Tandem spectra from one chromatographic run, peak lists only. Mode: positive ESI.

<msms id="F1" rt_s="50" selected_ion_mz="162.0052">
<mz_array>96.936 100.985 104.133 118.147 128.041 129.075 142.049 143.065 143.995 145.088 162.007</mz_array>
<intensity_array>27 22 11 23 17 16 25 27 18 22 100</intensity_array>
</msms>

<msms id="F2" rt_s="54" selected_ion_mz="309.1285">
<mz_array>117.086 122.096 127.036 133.103 168.067 173.121 191.106 192.081 197.997 199.105 215.071 233.143 249.129 276.047 286.116 289.159 290.095 309.131</mz_array>
<intensity_array>7 8 6 6 8 7 6 6 6 6 7 7 7 8 6 13 9 100</intensity_array>
</msms>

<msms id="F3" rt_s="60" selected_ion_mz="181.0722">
<mz_array>97.077 105.036 113.961 125.981 130.965 153.096 157.022 161.989 162.974 164.112 177.980 181.075</mz_array>
<intensity_array>28 39 31 26 33 24 29 35 29 19 27 100</intensity_array>
</msms>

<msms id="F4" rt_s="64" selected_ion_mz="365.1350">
<mz_array>79.062 83.022 127.144 173.139 194.110 303.186 313.876 325.893 331.765 350.314 351.216 365.133</mz_array>
<intensity_array>5 19 17 20 15 19 12 27 6 15 15 100</intensity_array>
</msms>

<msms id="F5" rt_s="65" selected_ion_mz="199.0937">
<mz_array>95.047 109.064 113.032 127.076 136.013 151.073 154.069 165.106 168.067 174.965 179.790 181.082 182.984 199.092</mz_array>
<intensity_array>17 18 14 13 15 14 19 18 13 16 10 21 16 100</intensity_array>
</msms>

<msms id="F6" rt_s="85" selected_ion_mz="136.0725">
<mz_array>88.525 136.072</mz_array>
<intensity_array>17 100</intensity_array>
</msms>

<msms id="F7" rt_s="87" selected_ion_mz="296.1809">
<mz_array>97.044 139.048 139.077 161.070 183.099 183.135 184.103 201.111 217.002 224.984 227.155 234.071 250.113 250.255 253.216 277.096 277.182 279.139</mz_array>
<intensity_array>2 3 6 7 100 6 16 9 8 10 9 11 7 11 6 6 8 10</intensity_array>
</msms>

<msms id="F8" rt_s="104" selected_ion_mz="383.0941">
<mz_array>123.047 161.110 183.086 186.049 193.057 197.115 204.064 221.044 225.101 235.028 248.086 302.074 325.202 339.235 367.890 381.128 381.169 383.093</mz_array>
<intensity_array>13 12 11 10 11 12 10 10 12 14 12 12 11 11 15 12 14 100</intensity_array>
</msms>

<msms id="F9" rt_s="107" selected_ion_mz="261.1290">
<mz_array>99.077 102.057 112.949 118.088 160.061 163.073 182.933 186.990 201.043 233.033 233.070 238.073 243.192 244.925 253.061 257.078 261.129</mz_array>
<intensity_array>10 8 8 9 8 12 12 9 8 7 11 8 10 9 13 10 100</intensity_array>
</msms>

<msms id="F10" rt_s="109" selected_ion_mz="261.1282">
<mz_array>113.053 114.061 148.999 152.988 158.036 168.098 208.970 211.951 215.901 217.076 219.029 226.963 233.033 235.077 243.046 245.084 245.137 261.130</mz_array>
<intensity_array>11 8 11 6 8 10 5 10 7 7 5 7 6 6 6 6 8 100</intensity_array>
</msms>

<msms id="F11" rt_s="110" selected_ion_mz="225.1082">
<mz_array>150.955 159.972 160.981 167.067 185.094 185.973 207.103 208.090 209.091 209.145 225.108</mz_array>
<intensity_array>16 22 18 21 16 19 32 32 16 9 100</intensity_array>
</msms>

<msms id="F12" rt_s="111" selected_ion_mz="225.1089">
<mz_array>82.944 97.968 99.012 151.036 162.174 163.078 163.911 164.018 165.103 183.094 185.067 189.087 207.986 225.109</mz_array>
<intensity_array>16 15 13 13 8 14 15 27 17 6 13 10 22 100</intensity_array>
</msms>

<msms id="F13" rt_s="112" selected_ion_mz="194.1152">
<mz_array>97.066 113.989 135.043 146.029 156.025 156.964 158.964 161.046 175.155 176.979 177.010 177.055 183.019 187.061 194.115</mz_array>
<intensity_array>32 28 29 30 18 26 23 37 30 79 32 12 19 16 100</intensity_array>
</msms>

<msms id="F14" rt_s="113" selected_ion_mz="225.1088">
<mz_array>105.068 109.103 151.080 153.128 167.106 178.008 179.088 184.973 187.023 193.991 201.982 206.030 206.980 207.063 207.106 225.107</mz_array>
<intensity_array>11 7 6 11 11 13 18 11 13 11 11 11 11 9 5 100</intensity_array>
</msms>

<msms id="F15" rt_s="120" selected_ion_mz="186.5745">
<mz_array>83.085 99.006 123.027 134.052 139.048 142.042 147.007 148.051 151.075 156.040 156.986 157.058 159.044 160.027 166.063 175.066 178.082 184.052</mz_array>
<intensity_array>17 17 18 31 19 15 16 47 17 22 21 100 18 20 60 78 24 23</intensity_array>
</msms>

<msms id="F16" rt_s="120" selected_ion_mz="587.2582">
<mz_array>123.047 183.044 201.052 203.025 206.030 221.011 221.039 228.074 258.070 311.157 313.109 313.144 314.112 371.124 415.112 450.187 459.194 587.260</mz_array>
<intensity_array>26 47 32 21 21 24 21 22 38 30 36 26 23 26 28 42 38 100</intensity_array>
</msms>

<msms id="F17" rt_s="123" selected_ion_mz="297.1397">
<mz_array>145.073 169.058 169.083 179.080 194.077 223.145 227.047 238.113 239.124 255.038 262.109 277.730 279.139 280.112 281.141 295.161 297.138</mz_array>
<intensity_array>13 12 20 13 9 13 14 11 11 15 6 9 7 13 10 14 100</intensity_array>
</msms>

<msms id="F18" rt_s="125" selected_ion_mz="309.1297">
<mz_array>111.078 139.051 151.143 166.082 181.041 191.144 241.143 245.037 255.063 266.947 275.058 276.046 279.142 289.020 290.906 291.116 291.157 309.128</mz_array>
<intensity_array>24 14 18 12 21 30 24 23 13 17 23 24 18 12 26 15 26 100</intensity_array>
</msms>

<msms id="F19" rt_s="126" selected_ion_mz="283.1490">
<mz_array>110.070 164.028 167.108 191.045 205.081 206.075 238.999 247.136 251.081 252.095 254.119 263.901 265.106 265.139 265.213 267.139 275.901 283.152</mz_array>
<intensity_array>26 28 20 28 17 17 19 26 24 22 20 17 16 32 21 20 27 100</intensity_array>
</msms>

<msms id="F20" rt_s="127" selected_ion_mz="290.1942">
<mz_array>85.027 86.038 100.063 123.047 123.120 139.044 143.114 144.105 145.046 165.057 165.096 173.068 190.088 196.869 206.997 255.031 272.171 290.195</mz_array>
<intensity_array>32 21 14 15 13 13 18 15 14 16 15 14 13 16 15 17 13 100</intensity_array>
</msms>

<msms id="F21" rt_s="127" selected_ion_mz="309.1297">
<mz_array>101.063 121.041 139.051 173.134 209.076 238.051 239.100 251.084 261.033 264.017 267.120 281.028 292.157 305.907 307.085 307.154 307.246 309.130</mz_array>
<intensity_array>15 24 21 10 22 23 12 17 14 19 15 14 12 10 15 15 19 100</intensity_array>
</msms>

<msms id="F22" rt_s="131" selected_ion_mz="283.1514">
<mz_array>110.977 134.992 137.057 176.999 178.125 179.067 181.052 206.893 218.092 246.114 255.067 262.054 264.905 266.154 266.886 273.110 280.945 283.149</mz_array>
<intensity_array>22 22 23 21 20 24 24 28 19 22 35 35 27 24 20 24 34 100</intensity_array>
</msms>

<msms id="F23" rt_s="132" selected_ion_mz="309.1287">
<mz_array>123.114 185.075 198.053 209.039 233.094 238.971 243.024 253.098 255.971 270.994 271.158 277.076 278.976 287.877 291.157 293.145 307.258 309.131</mz_array>
<intensity_array>17 19 22 21 15 16 16 18 19 17 22 20 15 16 17 33 20 100</intensity_array>
</msms>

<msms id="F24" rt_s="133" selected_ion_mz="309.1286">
<mz_array>121.067 137.059 188.081 217.073 226.959 227.067 247.005 249.912 267.052 272.886 275.022 275.164 277.879 278.095 293.135 296.990 299.077 309.132</mz_array>
<intensity_array>18 14 14 21 14 16 22 25 22 20 16 17 17 20 15 16 19 100</intensity_array>
</msms>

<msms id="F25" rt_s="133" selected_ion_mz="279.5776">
<mz_array>107.088 140.957 146.998 169.044 185.078 190.987 196.048 196.084 197.112 201.167 207.014 211.053 213.005 245.049 259.074 268.069 269.077 277.072</mz_array>
<intensity_array>17 13 12 12 12 15 15 12 12 12 12 17 14 14 18 100 14 25</intensity_array>
</msms>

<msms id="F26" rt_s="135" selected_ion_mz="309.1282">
<mz_array>100.084 117.088 121.034 141.068 186.078 217.037 221.108 235.172 242.146 243.064 258.990 270.067 279.089 284.108 290.063 291.095 293.151 309.130</mz_array>
<intensity_array>24 30 29 23 22 21 26 23 20 22 29 25 23 27 25 29 20 100</intensity_array>
</msms>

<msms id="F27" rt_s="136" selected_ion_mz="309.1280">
<mz_array>99.043 135.080 162.087 200.070 205.121 234.857 234.995 235.111 235.135 261.074 267.048 274.091 279.964 291.150 293.152 293.179 307.119 309.131</mz_array>
<intensity_array>24 19 18 14 12 6 20 21 19 17 13 13 12 17 20 13 23 100</intensity_array>
</msms>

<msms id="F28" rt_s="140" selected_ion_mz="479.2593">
<mz_array>116.035 185.075 207.105 211.134 227.082 251.080 251.126 252.130 253.101 301.091 319.115 338.985 359.338 377.111 393.157 399.067 427.713 477.180</mz_array>
<intensity_array>19 17 18 19 19 18 100 28 18 19 23 21 18 27 18 22 21 19</intensity_array>
</msms>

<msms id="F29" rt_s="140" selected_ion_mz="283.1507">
<mz_array>86.095 95.088 99.043 99.077 134.983 138.066 160.048 181.076 207.104 215.088 219.132 221.111 223.100 226.120 229.110 233.069 263.904 283.151</mz_array>
<intensity_array>21 32 28 20 22 28 22 23 28 33 26 28 24 26 33 37 21 100</intensity_array>
</msms>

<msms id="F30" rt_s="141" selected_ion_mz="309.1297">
<mz_array>95.080 111.080 117.093 200.953 204.136 220.963 223.074 249.113 250.176 251.119 285.103 287.928 289.088 289.142 302.167 307.100 307.134 309.130</mz_array>
<intensity_array>16 15 13 13 13 23 23 14 18 14 14 21 18 17 18 19 26 100</intensity_array>
</msms>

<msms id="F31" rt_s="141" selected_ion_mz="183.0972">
<mz_array>96.995 97.968 100.075 113.961 123.078 141.066 141.961 143.005 153.049 159.969 160.030 165.063 165.090 172.987 179.979 183.098</mz_array>
<intensity_array>13 22 16 15 12 30 36 20 28 17 21 20 17 18 13 100</intensity_array>
</msms>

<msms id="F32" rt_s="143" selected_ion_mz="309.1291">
<mz_array>98.970 101.027 120.081 213.091 219.094 230.986 240.924 244.178 249.113 251.163 260.104 292.120 293.152 299.060 299.084 307.137 307.150 309.131</mz_array>
<intensity_array>15 16 17 14 17 13 14 13 21 23 12 12 12 17 8 18 11 100</intensity_array>
</msms>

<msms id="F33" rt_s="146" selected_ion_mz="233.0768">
<mz_array>76.038 95.059 95.083 112.981 113.057 147.115 172.056 181.103 189.129 195.020 195.054 204.031 211.085 216.138 220.062 222.084 231.086 233.077</mz_array>
<intensity_array>16 17 20 20 18 19 17 23 33 42 17 20 20 17 18 17 23 100</intensity_array>
</msms>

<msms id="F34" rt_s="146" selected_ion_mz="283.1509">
<mz_array>128.068 142.092 165.052 189.131 199.072 205.062 236.126 241.009 249.140 250.927 265.144 265.268 266.137 267.166 275.121 277.034 281.143 283.150</mz_array>
<intensity_array>16 13 12 20 21 19 15 13 17 13 18 14 13 15 15 16 15 100</intensity_array>
</msms>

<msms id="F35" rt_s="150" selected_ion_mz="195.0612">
<mz_array>107.056 151.036 153.000 173.045 176.981 177.978 195.061</mz_array>
<intensity_array>9 11 6 22 19 15 100</intensity_array>
</msms>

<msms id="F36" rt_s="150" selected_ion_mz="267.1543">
<mz_array>131.971 162.138 167.113 194.996 200.093 204.079 205.121 217.079 218.069 224.032 224.181 230.069 243.009 247.021 249.114 249.154 250.113 267.157</mz_array>
<intensity_array>17 17 18 11 21 11 14 11 11 17 20 15 12 17 77 12 13 100</intensity_array>
</msms>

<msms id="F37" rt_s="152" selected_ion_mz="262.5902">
<mz_array>107.025 113.058 116.984 135.120 143.089 158.997 174.134 188.056 191.064 197.062 227.071 227.134 231.061 237.030 241.069 245.075 251.084 260.088</mz_array>
<intensity_array>21 18 20 17 22 22 22 17 20 19 45 18 17 18 21 20 100 26</intensity_array>
</msms>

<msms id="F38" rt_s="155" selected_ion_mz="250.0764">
<mz_array>108.053 133.049 139.037 159.059 161.014 184.058 191.111 193.064 194.040 201.011 220.067 228.053 230.973 231.021 231.067 235.062 237.029 250.079</mz_array>
<intensity_array>15 14 15 15 15 14 19 30 19 25 15 22 25 16 14 17 19 100</intensity_array>
</msms>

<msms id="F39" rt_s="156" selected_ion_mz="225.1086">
<mz_array>97.970 99.047 101.063 105.064 111.090 113.020 139.109 159.970 165.091 178.082 189.038 189.126 191.028 206.974 207.132 209.157 225.109</mz_array>
<intensity_array>22 39 20 19 23 19 24 21 23 15 13 27 18 15 22 21 100</intensity_array>
</msms>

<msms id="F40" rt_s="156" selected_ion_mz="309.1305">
<mz_array>117.088 137.041 137.057 156.956 181.975 183.012 188.083 189.019 197.065 223.085 245.008 251.094 265.057 266.096 269.037 272.084 296.081 309.132</mz_array>
<intensity_array>14 14 14 14 14 16 17 13 19 14 17 19 14 13 16 19 15 100</intensity_array>
</msms>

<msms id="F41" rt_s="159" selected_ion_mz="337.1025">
<mz_array>86.097 185.023 199.133 215.120 223.031 236.003 253.025 269.080 277.153 278.075 281.139 287.077 293.077 304.053 307.092 335.156 335.181 337.104</mz_array>
<intensity_array>13 9 14 9 9 13 10 12 13 11 13 10 13 11 12 13 11 100</intensity_array>
</msms>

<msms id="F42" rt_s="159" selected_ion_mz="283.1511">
<mz_array>141.099 163.070 167.067 168.085 178.042 184.082 186.100 225.100 228.905 231.055 233.091 249.073 257.068 264.108 264.905 265.148 276.139 283.150</mz_array>
<intensity_array>18 20 21 19 19 21 21 26 19 24 21 22 22 17 27 19 23 100</intensity_array>
</msms>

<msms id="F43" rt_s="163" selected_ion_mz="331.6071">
<mz_array>98.976 149.030 167.067 177.007 187.074 194.046 198.072 209.976 240.041 248.074 260.080 283.039 284.070 295.085 295.126 320.103 329.065 329.108</mz_array>
<intensity_array>62 29 69 51 30 37 30 33 34 30 31 31 30 33 30 66 30 100</intensity_array>
</msms>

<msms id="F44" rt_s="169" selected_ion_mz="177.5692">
<mz_array>93.070 97.968 101.057 111.081 112.081 124.006 128.953 133.099 142.016 145.957 153.979 155.998 157.007 157.059 157.206 159.965 166.061 175.068</mz_array>
<intensity_array>20 17 26 100 17 42 20 17 23 20 14 17 16 30 27 14 64 18</intensity_array>
</msms>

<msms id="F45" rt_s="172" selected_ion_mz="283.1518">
<mz_array>95.036 115.986 123.041 135.085 147.119 167.070 180.076 181.049 183.122 188.122 189.093 203.031 212.065 219.014 225.112 257.069 270.058 283.150</mz_array>
<intensity_array>18 18 77 16 13 14 14 56 16 14 14 13 14 22 17 13 13 100</intensity_array>
</msms>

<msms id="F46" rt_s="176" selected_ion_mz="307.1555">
<mz_array>100.023 101.059 103.037 116.018 153.005 153.059 162.020 163.022 181.048 182.998 193.043 210.996 215.083 237.027 282.135 290.139 297.076 307.151</mz_array>
<intensity_array>33 33 31 34 32 32 74 34 94 39 32 36 38 49 33 57 38 100</intensity_array>
</msms>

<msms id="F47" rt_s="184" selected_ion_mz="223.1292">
<mz_array>151.052 155.001 159.079 161.110 162.943 175.978 177.975 179.068 181.084 198.964 198.992 200.941 200.972 204.067 205.017 207.082 207.119 223.127</mz_array>
<intensity_array>34 19 25 21 20 21 28 25 21 25 26 19 26 28 20 19 19 100</intensity_array>
</msms>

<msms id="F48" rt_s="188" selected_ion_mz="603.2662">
<mz_array>167.073 171.135 205.112 217.087 227.055 245.066 263.079 309.102 323.152 337.106 415.161 416.168 418.167 432.181 440.143 441.142 556.976 582.346</mz_array>
<intensity_array>25 24 22 25 29 26 45 22 21 28 100 35 21 23 24 31 21 22</intensity_array>
</msms>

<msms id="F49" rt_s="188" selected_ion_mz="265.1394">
<mz_array>83.084 90.974 103.073 115.078 125.095 149.096 171.117 173.058 185.137 203.138 205.085 209.110 223.088 229.118 247.055 249.145 256.101 265.140</mz_array>
<intensity_array>4 4 7 4 6 4 6 5 5 4 5 7 4 4 4 6 4 100</intensity_array>
</msms>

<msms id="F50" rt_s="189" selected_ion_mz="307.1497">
<mz_array>113.055 123.045 124.992 129.075 153.029 181.055 181.124 184.087 186.049 215.082 237.093 247.095 265.151 268.094 288.918 289.138 294.175 307.150</mz_array>
<intensity_array>7 5 5 5 7 5 5 5 5 7 6 5 8 7 7 7 6 100</intensity_array>
</msms>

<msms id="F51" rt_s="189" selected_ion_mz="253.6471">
<mz_array>76.039 77.039 77.931 85.032 116.017 121.104 140.966 144.008 160.870 162.021 163.106 168.147 171.114 198.919 202.132 226.129 234.953 235.046</mz_array>
<intensity_array>52 16 18 25 31 17 19 18 20 100 19 17 15 16 35 20 26 15</intensity_array>
</msms>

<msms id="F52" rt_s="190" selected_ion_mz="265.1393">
<mz_array>99.047 109.061 130.079 156.956 164.965 167.103 173.058 173.118 202.081 205.076 221.048 222.080 231.134 235.092 248.126 249.144 251.071 265.142</mz_array>
<intensity_array>13 16 11 18 14 12 11 24 16 16 16 18 12 13 12 16 15 100</intensity_array>
</msms>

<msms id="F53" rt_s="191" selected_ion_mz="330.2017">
<mz_array>97.026 119.083 149.060 151.033 165.057 168.972 184.001 189.062 212.081 213.124 220.138 277.152 282.091 294.175 296.918 297.178 301.122 311.112</mz_array>
<intensity_array>44 48 100 62 43 57 43 43 62 51 43 44 62 51 49 44 62 43</intensity_array>
</msms>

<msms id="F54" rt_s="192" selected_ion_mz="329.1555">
<mz_array>100.049 105.031 160.129 166.075 167.038 188.089 209.036 211.073 241.100 243.052 247.089 289.098 295.184 311.129 311.193 312.126 316.074 329.156</mz_array>
<intensity_array>10 12 12 12 12 11 10 17 11 11 11 11 11 21 12 10 11 100</intensity_array>
</msms>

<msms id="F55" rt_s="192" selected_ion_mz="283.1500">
<mz_array>127.107 149.064 162.022 167.062 170.053 181.122 190.091 207.017 227.897 248.171 251.135 263.086 263.164 265.151 281.134 281.162 283.150</mz_array>
<intensity_array>7 13 11 17 12 8 8 16 6 9 12 10 16 11 6 8 100</intensity_array>
</msms>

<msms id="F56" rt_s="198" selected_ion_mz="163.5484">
<mz_array>85.025 105.031 105.964 106.034 125.989 131.051 143.036 144.991 145.020 155.059</mz_array>
<intensity_array>11 100 14 36 17 14 36 15 17 25</intensity_array>
</msms>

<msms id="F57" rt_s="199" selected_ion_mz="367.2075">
<mz_array>97.062 128.976 165.088 179.152 181.051 211.027 217.073 250.151 251.124 251.170 277.136 313.675 337.159 348.110 349.201 358.015 365.189 367.210</mz_array>
<intensity_array>15 14 15 15 34 18 19 15 18 15 14 14 16 15 14 14 34 100</intensity_array>
</msms>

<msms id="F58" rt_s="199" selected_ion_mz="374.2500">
<mz_array>121.102 135.088 171.137 179.069 181.053 183.033 183.068 192.993 248.039 254.091 280.989 303.113 313.107 341.099 341.125 350.175 355.101 374.254</mz_array>
<intensity_array>15 23 14 16 13 13 13 13 13 16 22 16 14 15 14 18 15 100</intensity_array>
</msms>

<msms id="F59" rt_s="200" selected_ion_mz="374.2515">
<mz_array>93.073 97.065 99.079 115.078 116.114 127.110 135.117 155.111 157.036 171.132 177.055 233.106 263.125 267.094 297.167 309.106 367.906 374.252</mz_array>
<intensity_array>11 9 8 9 9 8 9 10 10 13 10 10 9 12 17 9 9 100</intensity_array>
</msms>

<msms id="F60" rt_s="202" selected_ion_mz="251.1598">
<mz_array>125.072 151.016 193.076 195.037 209.053 209.096 214.061 216.940 217.061 233.158 234.071 235.067 235.135 241.094 243.120 244.056 249.027 251.160</mz_array>
<intensity_array>10 10 10 12 18 13 12 9 19 10 10 12 10 10 11 9 11 100</intensity_array>
</msms>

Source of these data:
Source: Homo sapiens
Instrument: maXis
Sample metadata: method: reverse phase C18, positive ESI, Maxis Impact II; clinical group: healthy; time: Week 5; material: skin swab, armpit
Dataset: Lululemon clothes study
Accession: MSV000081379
